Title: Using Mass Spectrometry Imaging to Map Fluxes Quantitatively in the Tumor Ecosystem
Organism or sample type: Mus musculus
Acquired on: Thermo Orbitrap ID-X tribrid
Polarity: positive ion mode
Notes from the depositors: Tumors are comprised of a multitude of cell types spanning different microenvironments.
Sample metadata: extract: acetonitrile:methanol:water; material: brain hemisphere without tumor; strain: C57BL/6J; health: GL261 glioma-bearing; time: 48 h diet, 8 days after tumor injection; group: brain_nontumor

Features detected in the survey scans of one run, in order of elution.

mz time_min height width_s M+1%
191.091 10.29 4.5e3 23 -
102.055 10.29 3.7e3 27 -
107.100 10.29 2.9e3 8 -
115.087 10.32 8.6e3 29 -
103.956 10.32 6.2e3 24 -
83.060 10.32 6.1e3 8 -
88.076 10.32 4.7e3 8 -
199.987 10.32 4.4e3 18 -
139.050 10.32 2.8e3 70 -
198.149 10.32 2.6e3 29 -
173.081 10.36 3.4e3 70 -
159.113 10.36 2.8e3 22 -
74.096 10.39 6.0e4 58 3
246.181 10.39 3.8e4 14 13
93.040 10.39 8.1e3 18 -
131.118 10.39 7.6e3 24 -
141.051 10.39 5.9e3 12 -
103.075 10.39 5.8e3 16 -
123.080 10.39 5.1e3 20 -
99.055 10.39 5.0e3 31 -
116.002 10.39 3.4e3 59 -
236.938 10.42 6.8e4 285 -
123.055 10.42 6.1e4 24 -
87.044 10.42 7.2e3 20 -
139.123 10.42 6.7e3 20 -
188.070 10.42 5.1e3 12 -
154.123 10.42 4.1e3 65 -
246.177 10.42 3.2e3 14 -
397.993 10.42 3.0e3 41 -
133.063 10.42 2.7e3 18 -
232.929 10.42 2.5e3 8 -
374.917 10.46 6.9e4 291 -
352.928 10.46 4.0e4 29 -
750.791 10.46 1.1e4 237 -
393.907 10.46 9.6e3 105 -
166.086 10.46 9.5e3 14 -
88.076 10.46 5.0e3 16 -
127.087 10.46 3.2e3 170 -
200.957 10.46 3.0e3 53 -
200.128 10.46 2.6e3 82 -
760.586 10.46 2.5e3 10 -
81.045 10.49 5.3e4 24 -
161.128 10.49 1.8e4 10 -
100.112 10.49 9.7e3 20 -
116.071 10.49 7.3e3 31 -
144.102 10.49 7.2e3 8 -
100.076 10.49 6.5e3 27 -
184.073 10.49 5.5e3 55 -
141.051 10.49 5.4e3 10 -
195.123 10.49 4.2e3 49 -
128.071 10.49 3.6e3 18 -
290.269 10.49 2.8e3 65 -
734.568 10.49 2.7e3 12 -
90.021 10.49 2.6e3 26 -
130.159 10.52 1.3e4 35 -
83.060 10.52 7.3e3 22 -
236.934 10.52 7.0e3 8 -
72.081 10.52 6.7e3 10 -
89.060 10.52 6.5e3 26 -
255.098 10.52 6.0e3 18 -
111.055 10.52 5.5e3 60 -
152.092 10.52 4.6e3 22 -
124.059 10.52 3.8e3 22 -
84.044 10.52 3.8e3 53 -
260.114 10.52 3.6e3 18 -
84.081 10.52 3.3e3 18 -
590.801 10.52 2.7e3 26 -
92.036 10.55 4.7e4 14 -
212.092 10.55 3.9e4 37 -
161.129 10.55 2.6e4 10 -
74.096 10.55 1.7e4 59 -
239.149 10.55 2.8e3 18 -
257.973 10.55 2.6e3 119 -
95.060 10.59 5.3e3 16 -
125.071 10.59 4.2e3 41 -
177.975 10.62 1.1e4 24 -
166.086 10.62 7.9e3 25 -
236.934 10.62 6.9e3 12 -
113.071 10.62 4.0e3 63 -
214.927 10.62 3.8e3 8 -
476.840 10.62 3.4e3 37 -
222.029 10.62 3.3e3 201 -
137.071 10.65 6.4e4 16 8
146.980 10.65 5.4e4 33 -
416.873 10.65 3.3e4 239 -
574.827 10.65 2.6e4 235 -
411.918 10.65 1.7e4 226 -
178.975 10.65 1.1e4 18 -
104.037 10.65 1.1e4 16 -
137.069 10.65 9.3e3 16 -
100.112 10.65 9.3e3 8 -
454.858 10.65 8.5e3 249 -
138.074 10.65 7.9e3 14 -
190.107 10.65 7.7e3 16 -
131.118 10.65 7.6e3 18 -
314.915 10.65 7.1e3 132 -
113.107 10.65 5.7e3 39 -
116.143 10.65 4.8e3 39 -
162.009 10.65 3.9e3 20 -
471.884 10.65 3.2e3 113 -
